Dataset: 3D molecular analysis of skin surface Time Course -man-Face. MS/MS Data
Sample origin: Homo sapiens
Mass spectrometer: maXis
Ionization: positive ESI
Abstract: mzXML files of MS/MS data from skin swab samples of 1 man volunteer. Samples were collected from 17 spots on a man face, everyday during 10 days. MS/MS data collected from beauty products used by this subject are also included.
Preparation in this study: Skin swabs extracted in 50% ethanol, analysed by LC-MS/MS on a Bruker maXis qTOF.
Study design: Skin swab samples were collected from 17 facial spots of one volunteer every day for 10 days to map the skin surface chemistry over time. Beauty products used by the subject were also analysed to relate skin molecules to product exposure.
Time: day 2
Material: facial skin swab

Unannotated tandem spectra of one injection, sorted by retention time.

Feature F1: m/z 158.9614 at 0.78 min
strong (>30%): 106.9892 137.8370 141.9547 143.0018 144.0031 157.0859

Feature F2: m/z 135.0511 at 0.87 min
strong (>30%): 91.0543 98.9896 113.9600 118.9686 131.0460 135.0517
medium (5-30%): 133.1022

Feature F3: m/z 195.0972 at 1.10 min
strong (>30%): 129.1098 135.0542 160.9947 168.0684
medium (5-30%): 176.9741

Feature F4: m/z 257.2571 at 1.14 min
strong (>30%): 80.9354 103.0725 131.1099 139.1112 153.1284 155.1447 158.1613 187.0560 188.7720 201.1847 219.2152 223.0925 224.0954 232.0270 237.1774 237.2187

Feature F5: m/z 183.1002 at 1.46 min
strong (>30%): 97.9678 100.9317 113.9601 137.0950 139.0924 141.9598 142.9519 143.9993 159.9660 160.9064 166.0850
medium (5-30%): 181.1046

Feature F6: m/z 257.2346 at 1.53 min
strong (>30%): 91.0487 124.0340 144.0009 167.1384 172.9491 173.1533 174.9730 178.9363 186.9171 186.9879 197.1905 216.2110 217.1104 219.0915 219.2156 226.1769 235.0869 237.2309

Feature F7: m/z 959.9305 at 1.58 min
strong (>30%): 114.9140 325.1296 595.7339 629.0999 640.3064 657.7941 676.1021 710.9968 720.3303 784.0330 823.9224 850.0397 856.8075 899.2485 904.9931 928.4701 956.6010 957.9742

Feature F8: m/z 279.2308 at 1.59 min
strong (>30%): 177.9740 187.8054 223.1046 241.1093 251.1411 263.0855 277.1697
medium (5-30%): 95.0496

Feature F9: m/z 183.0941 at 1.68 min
strong (>30%): 83.8949 97.9679 98.9719 104.0589 139.9623 141.9576 144.0917 153.0546 159.9762 160.9873 162.0040 183.0972
medium (5-30%): 99.9305

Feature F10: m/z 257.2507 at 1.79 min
strong (>30%): 193.0040 195.0305 195.1667 199.1715 214.9838 227.0189 237.1483 239.1478
medium (5-30%): 181.1556

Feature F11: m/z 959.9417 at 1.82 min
strong (>30%): 251.1884 253.0371 427.8104 468.9142 494.7798 592.1155 598.7155 631.0632 637.8862 718.5419 730.6497 766.8474 804.6356 829.1579 857.8505 864.9068 949.6331
medium (5-30%): 684.5533

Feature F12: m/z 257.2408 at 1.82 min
strong (>30%): 135.1122 140.9885 164.1466 215.2027 231.0096
medium (5-30%): 97.1195 139.0761 213.9258 219.2065 238.8801 240.0103 240.1831 255.1245

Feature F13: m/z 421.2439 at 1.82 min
strong (>30%): 302.1833 341.2256 357.2086 378.1829 380.2448
medium (5-30%): 281.1730 314.2091

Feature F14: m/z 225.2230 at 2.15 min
strong (>30%): 97.1019 126.1019 181.9898 198.1337 201.0185 223.0937
medium (5-30%): 110.0969 164.9152 186.9610

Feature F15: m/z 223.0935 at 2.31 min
strong (>30%): 108.0887 181.0484 205.1108 223.0916
medium (5-30%): 87.8955 121.1013 122.9944 123.1203 130.9755 138.9728 141.9569 143.9938 155.9763 156.9822 159.9662 161.9736 184.9767 198.9576

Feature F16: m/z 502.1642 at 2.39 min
strong (>30%): 272.0572 325.0794 328.8866 331.1499 338.0780 416.0321 432.9254 455.0284 470.0219 497.0218 499.1761 500.1860

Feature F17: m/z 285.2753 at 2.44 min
strong (>30%): 121.1033 207.0934 224.2083 227.2134 243.2254 244.2371 267.1812 271.8601 275.1879 283.1122 283.1475 285.2775
medium (5-30%): 220.0378 243.0504 245.9508 248.9030 259.0523 269.7345

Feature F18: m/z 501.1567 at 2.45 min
strong (>30%): 501.1542
medium (5-30%): 197.0365 219.0793 242.1389 251.1152 283.1453 311.0096 313.1931 349.0523 405.7203 408.0448 437.9877 445.1897 451.1558 471.1051 480.1115 497.3186 499.1711

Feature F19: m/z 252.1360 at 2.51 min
strong (>30%): 121.0946 137.0623 171.8279 189.0947 210.1204 219.2268 233.0770

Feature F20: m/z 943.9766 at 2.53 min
strong (>30%): 335.9661 446.0135 576.2597 580.7404 633.0388 650.0622 723.1470 761.1573 783.3019 787.0384 878.1136 892.3312 926.2383
medium (5-30%): 89.1218 389.2818 800.5015

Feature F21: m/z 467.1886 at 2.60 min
strong (>30%): 467.1873
medium (5-30%): 133.0241 184.0788 268.0928 268.7482 275.1152 397.9565 403.1387 405.3035 408.2057 465.2141
weak (<5%): 274.3004

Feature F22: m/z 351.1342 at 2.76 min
strong (>30%): 242.0618 243.1219 259.1743 285.1854 293.0874 303.0484 320.1137 325.2189 327.1455 349.2051 351.1385
medium (5-30%): 181.0483 220.0675 293.1692 305.1238 307.1366 328.1723 329.0129

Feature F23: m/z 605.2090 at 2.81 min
strong (>30%): 251.1125 267.0969 287.0776 307.1193 325.1472 335.1169 337.1022 343.0845 347.1738 349.2202 365.1299 381.1882 567.3699 590.1553 598.5640 601.3183 603.1303 603.2054

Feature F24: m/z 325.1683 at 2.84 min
strong (>30%): 105.0704 121.0991 189.0620 193.1145 229.1559 245.0842 252.8723 267.1230 267.2629 282.0350 283.0687 285.2836 289.2196 291.1861 307.1473 309.1177 323.1400 323.1835

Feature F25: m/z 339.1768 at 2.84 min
strong (>30%): 121.0991 241.0633 250.1326 303.1976 337.0983 339.1783
medium (5-30%): 128.0582 147.9904 223.0777 250.2460 267.1600 279.1944 280.1097 296.0869 336.8827 337.1494 337.3066
weak (<5%): 221.9317

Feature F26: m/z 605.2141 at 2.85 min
strong (>30%): 605.2210
medium (5-30%): 105.0357 125.0601 241.1431 261.0875 307.1013 309.0791 311.0662 329.9342 341.1922 363.1929 367.0606 378.1671 397.1475 510.6562 533.2306 535.2317 603.1966

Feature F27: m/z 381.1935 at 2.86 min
strong (>30%): 143.0852 173.1349 211.1517 240.9886 242.7715 245.1122 267.1522 279.1212 283.1557 305.0753 307.9081 313.2006 363.2612 366.2032 379.1121 379.1663
medium (5-30%): 246.8415 252.0216

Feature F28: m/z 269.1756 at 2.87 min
strong (>30%): 83.0747 116.0625 133.0312 139.1112 172.0472 185.0714 191.0705 208.1260 218.1027 219.0944 223.0627 223.1311 229.2101 249.1131 249.1532 249.2488 250.1136 267.1499

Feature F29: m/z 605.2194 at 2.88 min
strong (>30%): 603.2037 605.2159
medium (5-30%): 167.0714 255.0543 258.9084 265.1496 307.1227 379.1934 419.0580 419.1028 428.1104 432.1722 459.0792 474.9756 487.2599 519.0830 563.9143 571.3162

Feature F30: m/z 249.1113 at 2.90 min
strong (>30%): 249.1112
medium (5-30%): 128.0626 143.0209 145.0638 151.0788 153.0644 161.0612 187.0733 192.9956 206.0524 207.0535 211.0072 211.1113 213.1084 216.0706 218.0763 229.0732 231.0881
